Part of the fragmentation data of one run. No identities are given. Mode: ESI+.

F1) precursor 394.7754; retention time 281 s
mzs: [394.7787,386.2732,385.7731,379.2704,377.2675,376.7679,352.7561,343.2704,334.7572,327.2472,326.2437,314.2526,314.2079,313.7520,301.2596,296.1963,266.1866,230.1861,227.1758,215.1395,214.1631,213.1593,198.1131,188.1756,185.1649,143.0894,142.0855,114.0904]
intensities: [24,11,20,15,7,16,8,9,6,18,99,6,9,20,11,11,11,7,9,12,7,65,5,7,46,10,100,62]

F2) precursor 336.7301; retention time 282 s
mzs: [333.1901,331.2419,320.1997,316.2545,315.2494,289.1394,245.1346,230.1957,227.1765,224.1247,220.0900,217.1373,211.1002,199.1800,164.0805,144.0657,142.0858,136.0752,134.9546,126.9846,126.0537,120.0810,114.0905,110.0707,104.0500,100.1103,98.0583,95.0835]
intensities: [24,13,11,12,53,12,24,12,12,12,15,23,10,12,12,11,94,10,20,15,11,11,100,34,10,15,11,19]

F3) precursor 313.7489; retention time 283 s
mzs: [313.7522,301.2596,294.1160,227.1753,220.1675,214.1629,213.1597,196.1332,188.1756,185.1647,171.1495,160.0759,150.1292,143.0889,142.0857,134.0958,115.0937,114.0904]
intensities: [10,9,8,6,6,5,42,8,24,19,6,5,6,7,92,8,6,100]

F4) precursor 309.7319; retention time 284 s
mzs: [305.2387,301.2597,295.1196,294.1160,252.1050,248.1103,227.1753,220.1675,214.1628,213.1598,206.0811,196.1330,188.1757,185.1647,180.1021,176.1067,171.1492,160.0760,150.1290,143.0891,142.0856,134.0958,114.0903,100.1107]
intensities: [7,20,8,52,8,9,12,13,5,62,5,9,40,23,9,10,8,11,4,6,100,13,61,5]

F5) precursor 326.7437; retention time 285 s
mzs: [315.2502,312.2289,292.2368,230.1981,227.1748,214.1639,213.1609,211.1557,201.1231,199.1452,185.1647,171.1495,143.0893,142.0860,115.0943,114.0905,112.0864,100.1110,100.0749]
intensities: [12,17,4,20,8,5,45,6,4,12,33,21,9,80,7,100,9,6,7]

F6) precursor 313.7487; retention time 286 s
mzs: [313.7519,311.1427,301.2601,295.1187,294.1159,252.1052,248.1101,227.1755,220.1677,214.1629,213.1599,206.0815,196.1335,188.1759,185.1649,180.1019,176.1071,171.1494,160.0758,150.1293,143.0893,142.0858,134.0959,115.0939,114.0904,107.0482]
intensities: [14,8,12,8,46,10,10,9,7,6,46,5,8,30,20,10,13,7,22,6,7,100,31,5,98,4]

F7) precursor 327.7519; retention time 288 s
mzs: [315.2504,301.2598,246.1349,245.1318,236.1536,227.1756,217.1369,213.1613,196.1332,188.1757,185.1648,171.1491,169.1337,158.1001,143.0889,142.0857,115.0937,114.0903,104.0517]
intensities: [9,7,5,42,6,6,25,5,9,24,5,11,7,5,6,81,6,100,4]

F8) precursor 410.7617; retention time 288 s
mzs: [410.7645,402.2621,401.7595,393.2564,392.7543,391.2719,390.7701,379.2700,369.2448,368.7418,366.7597,359.2195,358.2161,343.2801,329.7383,326.2436,296.1981,266.1864,245.1317,227.1749,217.1365,213.1605,196.1339,188.1748,185.1647,169.1336,142.0856,114.0903]
intensities: [30,17,34,9,20,13,21,18,11,16,11,19,80,26,18,13,11,14,65,13,42,19,9,10,15,12,100,60]

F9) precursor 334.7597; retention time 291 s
mzs: [334.7630,327.2485,326.2451,230.1974,227.1753,214.1639,213.1607,199.1804,185.1647,143.0889,142.0856,131.1283,115.0939,114.0903,100.0745]
intensities: [14,7,39,20,6,5,43,4,37,6,78,6,7,100,4]

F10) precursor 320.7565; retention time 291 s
mzs: [320.7599,301.2598,228.1784,227.1753,199.1805,196.1331,188.1756,171.1490,157.1372,143.0889,142.0856,115.0935,114.0903]
intensities: [11,12,6,47,15,8,26,6,6,8,94,6,100]

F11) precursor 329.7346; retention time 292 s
mzs: [326.2453,230.1975,213.1606,185.1647,142.0856,131.1284,114.0904,100.0745]
intensities: [40,17,44,36,79,5,100,4]

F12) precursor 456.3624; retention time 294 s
mzs: [456.3659,453.3178,435.3059,427.3023,353.7358,344.2871,343.2820,340.2601,335.7643,335.2643,334.7620,326.2484,320.7599,301.2586,230.1983,227.1767,213.1597,188.1754,185.1645,154.0853,143.0885,142.0855,136.0742,131.1310,128.1066,114.0900,110.0714,100.1108]
intensities: [100,8,9,15,5,11,66,11,5,25,43,17,23,5,12,20,20,8,20,8,11,84,5,5,10,94,8,7]

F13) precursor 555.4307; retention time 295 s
mzs: [555.4334,456.3666,431.2727,427.2985,413.7793,378.2806,367.2576,358.2197,357.2995,351.2435,350.7484,344.2830,343.2791,340.2562,334.7638,329.2619,326.2459,288.1179,245.1306,213.1587,213.1234,196.1300,185.1620,159.0443,142.0866,129.1008,120.0809,114.0899]
intensities: [100,26,10,14,10,13,11,10,20,17,37,19,34,11,12,10,13,10,16,27,14,13,11,11,67,11,11,34]

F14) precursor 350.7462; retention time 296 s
mzs: [350.7491,344.2845,343.2816,326.2549,246.1351,245.1319,230.1975,218.1399,217.1369,213.1690,185.1648,169.1336,158.0999,143.0890,142.0856,131.1284,115.0937,114.0904,104.0517]
intensities: [17,18,100,7,5,42,14,4,39,9,4,11,5,5,67,4,5,81,6]

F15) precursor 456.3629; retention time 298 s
mzs: [456.3662,428.3052,427.3026,410.2956,409.2925,368.2709,367.2708,344.2825,343.2803,326.2560,255.1825,254.1976,237.1721,230.1992,212.1752,195.1503,156.1022,142.0863,141.1132,128.1066,114.0906,100.0745,99.0905,98.0833]
intensities: [37,22,100,10,53,5,22,5,11,5,5,4,6,6,17,9,9,25,10,24,43,11,45,5]

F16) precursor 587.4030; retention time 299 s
mzs: [587.4086,585.2951,584.4650,583.2932,573.9006,418.9366,417.2943,410.2964,409.2924,376.2256,367.2703,360.0992,358.2174,343.2838,341.7704,283.1185,257.1264,249.1611,245.1309,155.0696,142.0864,133.0855,120.0799,116.0707,114.0897,107.0469,100.1116,99.0891]
intensities: [100,19,11,27,12,12,14,10,29,12,18,14,25,22,12,25,10,14,22,10,29,26,21,9,28,13,18,15]

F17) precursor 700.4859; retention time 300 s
mzs: [700.4882,697.3594,472.3022,471.3001,456.3655,360.2159,359.2186,358.2163,344.2848,343.2822,246.1341,245.1314,230.1974,227.1751,217.1370,196.1330,142.0851,114.0907]
intensities: [100,2,4,14,2,1,5,24,1,5,1,11,1,1,7,8,4,1]

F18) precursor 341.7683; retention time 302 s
mzs: [341.7707,340.2595,326.2546,230.1975,228.1786,227.1753,213.1689,199.1803,185.1647,143.0889,142.0856,131.1284,115.0937,114.0903]
intensities: [12,34,10,16,4,34,11,31,5,6,79,5,6,100]

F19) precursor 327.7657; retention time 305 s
mzs: [327.7677,315.2752,301.2599,241.1909,234.1830,228.1785,227.1752,210.1490,202.1909,199.1804,189.1794,188.1756,171.1487,157.1373,157.1049,156.1014,143.0890,142.0856,129.1095,128.1062,115.0935,114.0902,101.1141,100.1108]
intensities: [24,13,6,21,12,7,58,17,5,31,5,46,10,8,5,66,7,96,5,71,8,100,6,100]

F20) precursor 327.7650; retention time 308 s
mzs: [327.7677,315.2755,241.1908,228.1788,227.1753,210.1487,202.1912,199.1805,196.1332,188.1757,185.1643,157.1370,156.1015,143.0891,142.0856,128.1062,115.0932,114.0903,100.1108]
intensities: [17,10,7,6,53,5,19,23,7,17,4,6,22,9,91,21,6,100,39]

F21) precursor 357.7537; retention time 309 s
mzs: [357.7578,343.2813,341.2632,340.2597,262.1692,245.1356,230.1982,227.1750,217.1378,200.1849,199.1803,185.1649,169.1339,156.1015,143.0882,142.0856,131.1281,128.1059,118.0674,115.0928,114.0904,104.0511,100.1109]
intensities: [16,12,6,28,13,13,6,28,14,4,30,5,5,13,6,81,4,19,15,7,100,5,39]

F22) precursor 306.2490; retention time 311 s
mzs: [244.2125,241.1915,156.1015,128.1062,101.1142,100.1109]
intensities: [11,6,16,45,9,100]

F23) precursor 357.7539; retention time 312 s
mzs: [357.7571,344.2846,343.2817,259.1478,245.1320,231.1526,230.1976,217.1371,213.1698,156.1016,142.0858,128.1063,118.0676,114.0905,101.1141,100.1109]
intensities: [16,7,41,6,17,10,9,14,5,8,34,11,15,38,7,100]

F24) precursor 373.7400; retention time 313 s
mzs: [373.7430,372.2330,358.2180,262.1695,259.1474,245.1333,231.1526,217.1369,156.1015,142.0857,129.1017,128.1063,118.0674,114.0905,101.1139,100.1109]
intensities: [11,7,6,6,5,11,8,10,9,23,7,10,15,25,6,100]

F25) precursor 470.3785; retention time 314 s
mzs: [470.3827,456.3643,385.2930,377.2803,376.9453,372.2290,371.2765,370.9440,358.7607,358.2568,358.2180,357.7574,357.2973,348.7780,343.2830,257.1982,245.1320,230.1972,227.1796,220.0896,217.1373,188.1763,142.0858,131.0836,129.1016,128.1067,114.0903,100.1110]
intensities: [67,12,23,32,33,9,10,13,17,28,14,72,52,13,42,15,16,9,9,17,23,9,69,10,50,30,100,95]

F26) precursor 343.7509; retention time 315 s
mzs: [340.2608,326.2532,241.1911,230.1976,227.1756,213.1685,199.1804,185.1647,156.1015,142.0858,128.1062,114.0904,100.1108]
intensities: [12,5,7,12,20,8,21,6,19,42,28,51,100]

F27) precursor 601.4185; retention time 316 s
mzs: [601.4238,565.4144,562.9039,558.9062,558.4042,557.9073,398.2804,377.2742,358.2168,357.7540,357.2957,344.2821,317.1506,304.1543,257.1971,243.0862,227.1729,217.1364,215.1170,144.0820,142.0845,133.0859,129.1007,129.0679,126.0903,115.0826,114.0895,100.1110]
intensities: [100,44,19,18,24,61,16,25,21,38,27,17,31,44,29,16,16,18,16,34,36,17,45,26,15,15,45,23]

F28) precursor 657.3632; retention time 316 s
mzs: [657.3661,654.3475,653.3408,626.9288,626.4171,616.9161,611.4136,562.9067,557.9073,556.3923,454.3437,433.2844,415.2698,368.1011,349.7811,340.2575,333.0865,332.0855,331.0823,326.2439,296.1983,215.1396,187.1087,177.1133,144.0798,142.0876,129.1008,120.0801]
intensities: [100,9,11,5,6,5,5,10,13,8,6,5,5,5,6,15,6,12,18,11,7,5,6,7,15,9,9,7]

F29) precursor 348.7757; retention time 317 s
mzs: [348.7784,344.2845,343.2815,340.2613,326.2551,241.1910,230.1975,227.1755,213.1700,199.1804,156.1014,142.0857,131.1284,128.1062,114.0904,101.1142,100.1108]
intensities: [16,10,55,18,4,7,15,29,9,32,30,46,5,41,59,6,100]

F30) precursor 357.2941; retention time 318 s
mzs: [357.2971,343.2817,245.1315,244.2133,227.1839,217.1367,169.1335,158.1002,142.0857,128.1061,118.0676,115.0936,114.0904,104.0518,100.1108]
intensities: [23,9,15,6,4,16,7,6,43,8,6,6,100,6,31]

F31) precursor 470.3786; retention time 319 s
mzs: [470.3816,467.3327,435.3098,385.2905,375.9415,358.3047,357.2971,349.7812,349.2809,348.7801,343.2820,340.2605,257.1980,227.1750,220.0870,157.1043,156.1015,144.0786,143.0880,142.0857,129.1016,128.1063,115.0932,114.0902,109.1000,104.0510,101.1141,100.1108]
intensities: [100,5,5,9,7,9,29,5,6,17,10,14,5,9,6,5,38,16,5,47,24,30,8,77,4,7,5,38]

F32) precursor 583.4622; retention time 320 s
mzs: [583.4645,563.4061,553.9245,502.3573,470.3823,430.9411,385.2999,357.2961,354.2731,348.7773,341.2643,340.2598,255.1712,241.1873,227.1747,215.1212,213.1953,213.1243,173.1072,156.1038,145.0841,144.0796,143.0905,142.0854,129.1028,115.0917,114.0907,100.1113]
intensities: [100,7,14,7,12,6,8,12,9,11,11,29,8,8,54,6,8,8,7,16,10,22,7,65,18,8,47,13]

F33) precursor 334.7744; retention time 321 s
mzs: [334.7754,329.2910,315.2759,241.1913,234.1828,228.1788,227.1754,210.1490,202.1914,199.1805,188.1757,185.1649,157.1373,157.1051,156.1014,143.0892,142.0858,129.1092,128.1063,114.0904,101.1143,100.1110]
intensities: [20,10,4,16,8,5,38,17,38,20,5,9,6,5,63,6,65,4,62,69,6,100]

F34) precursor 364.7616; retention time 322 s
mzs: [364.7650,357.2971,354.2753,340.2610,262.1697,245.1343,231.1525,227.1755,199.1804,156.1014,142.0858,128.1062,118.0678,114.0903,101.1141,100.1108]
intensities: [10,16,4,7,4,5,5,9,9,16,18,20,4,24,7,100]

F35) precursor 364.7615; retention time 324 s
mzs: [364.7644,358.3000,357.2971,259.1475,245.1321,231.1525,230.1975,217.1369,156.1013,142.0857,128.1062,118.0675,114.0905,101.1141,100.1108]
intensities: [11,6,33,7,9,9,5,7,16,12,20,12,14,6,100]

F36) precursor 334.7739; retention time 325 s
mzs: [334.7758,329.2918,326.2572,315.2753,241.1910,234.1828,227.1750,213.1606,210.1481,202.1911,199.1800,185.1644,157.1054,156.1013,142.0856,128.1061,120.0797,114.0904,101.1139,100.1108]
intensities: [19,5,4,8,20,6,28,5,10,29,16,12,5,49,48,53,4,48,6,100]

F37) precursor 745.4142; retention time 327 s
mzs: [745.4176,635.9492,635.4488,634.9517,625.9489,616.9368,608.4346,607.9332,599.4300,598.9293,593.4327,592.9324,555.8906,554.9297,554.4243,553.9240,390.1850,371.3120,365.2693,364.7657,358.2144,277.1060,257.1971,249.1092,133.0844,129.1023,118.0687,100.1102]
intensities: [100,5,4,6,3,2,4,4,2,2,2,3,2,3,9,9,4,2,3,6,2,3,2,3,4,3,2,3]

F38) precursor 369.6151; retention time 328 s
mzs: [366.7711,366.2694,365.7676,365.2651,364.2806,363.9475,359.3029,358.2999,357.2969,344.2844,343.2813,310.2733,294.8926,261.1594,257.1971,245.1313,233.1637,230.1975,156.1017,143.0893,142.0857,129.1018,128.1061,118.0674,114.0904,101.1138,100.1107,95.0842]
intensities: [8,55,80,6,9,20,5,17,38,11,26,5,8,12,7,5,8,5,12,5,22,24,13,9,17,20,100,6]

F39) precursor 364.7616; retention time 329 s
mzs: [364.7645,358.3001,358.2159,357.2970,343.2814,259.1475,245.1319,244.2131,231.1524,217.1368,156.1016,142.0856,128.1062,118.0675,114.0904,101.1140,100.1108]
intensities: [13,7,5,34,6,8,10,5,9,9,9,20,12,6,22,6,100]

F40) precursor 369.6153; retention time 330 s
mzs: [366.2698,365.7676,358.3002,357.2974,355.2783,354.2751,262.1689,261.1591,241.1912,227.1758,199.1805,156.1015,142.0857,128.1063,114.0906,101.1142,100.1109]
intensities: [19,27,11,21,4,22,7,4,6,10,12,18,10,16,9,11,100]

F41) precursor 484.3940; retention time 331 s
mzs: [484.3957,481.3143,464.3058,463.3022,372.2288,371.7736,371.3110,365.2614,364.7660,357.2993,355.7851,354.2774,308.2067,244.2111,241.1907,227.1755,199.1813,196.1277,196.1077,195.1233,156.1021,142.0861,133.0862,129.1015,128.1061,114.0902,101.1135,100.1106]
intensities: [73,27,12,32,8,10,13,18,15,18,11,10,25,12,8,12,12,15,21,56,40,22,8,35,83,31,12,100]

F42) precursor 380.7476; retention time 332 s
mzs: [380.7509,375.2533,357.2975,341.7845,259.1480,249.1091,231.1522,230.1972,227.1763,201.1064,156.1014,142.0857,133.0852,129.1021,128.1061,118.0676,114.0904,101.1145,100.1109]
intensities: [21,9,26,5,9,10,8,4,6,5,22,11,8,6,23,49,9,5,100]

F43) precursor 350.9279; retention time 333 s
mzs: [343.2816,340.2599,244.2131,241.1912,227.1760,213.1959,199.1804,156.1015,142.0856,128.1062,114.0905,100.1108]
intensities: [5,48,17,14,49,6,51,42,33,32,27,100]

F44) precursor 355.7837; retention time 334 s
mzs: [355.7863,354.2756,340.2620,244.2130,241.1909,227.1770,199.1803,156.1015,142.0855,131.1285,128.1061,114.0904,101.1141,100.1108]
intensities: [16,23,12,13,10,24,28,30,33,4,39,41,7,100]

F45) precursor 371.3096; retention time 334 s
mzs: [156.1015,129.1026,128.1062,118.0676,114.0909,101.1137,100.1108]
intensities: [14,10,39,11,6,6,100]

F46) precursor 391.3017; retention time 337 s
mzs: [389.2688,387.7582,386.2472,371.3130,357.2971,356.2880,355.7863,340.2596,326.2446,259.1473,231.1525,227.1758,199.1803,185.1647,156.1015,142.0858,128.1062,118.0676,114.0904,101.1140,100.1108]
intensities: [17,6,5,8,6,4,12,11,4,7,10,7,6,4,13,9,18,10,9,7,100]

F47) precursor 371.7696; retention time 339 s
mzs: [371.7725,357.2972,259.1475,245.1320,244.2132,231.1526,217.1370,156.1015,142.0858,128.1062,118.0676,114.0906,101.1142,100.1108]
intensities: [15,10,9,6,5,11,5,16,6,19,14,7,7,100]

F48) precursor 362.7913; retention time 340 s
mzs: [362.7943,357.2971,241.1911,213.1961,156.1015,128.1062,101.1141,100.1109]
intensities: [6,17,7,5,17,24,6,100]

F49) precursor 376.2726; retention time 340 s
mzs: [376.2760,374.2893,373.2764,373.2344,372.7752,372.3154,372.2739,372.2322,371.3128,370.2725,358.3003,357.2973,259.1476,244.2133,231.1526,156.1015,142.0856,128.1062,118.0675,101.1141,100.1109]
intensities: [19,4,11,6,45,16,45,6,23,4,7,16,5,4,6,13,6,11,9,14,100]

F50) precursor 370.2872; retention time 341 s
mzs: [370.2897,358.2999,357.2970,259.1475,245.1319,244.2131,231.1526,217.1370,156.1015,142.0855,128.1062,118.0676,101.1141,100.1108]
intensities: [8,4,20,12,6,6,13,6,13,6,9,14,7,100]

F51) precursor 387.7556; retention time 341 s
mzs: [387.7593,386.2490,385.9451,259.1477,231.1531,156.1015,142.0857,129.1021,128.1063,118.0676,114.0907,101.1137,100.1109]
intensities: [9,6,5,8,8,12,5,7,14,7,6,6,100]

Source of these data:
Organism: Photorhabdus or Xenorhabdus
MS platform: impact
Preparation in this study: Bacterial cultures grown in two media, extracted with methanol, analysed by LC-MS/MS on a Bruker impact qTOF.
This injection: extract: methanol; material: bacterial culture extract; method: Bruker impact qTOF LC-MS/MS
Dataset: PhotoXeno Thai screen
Accession: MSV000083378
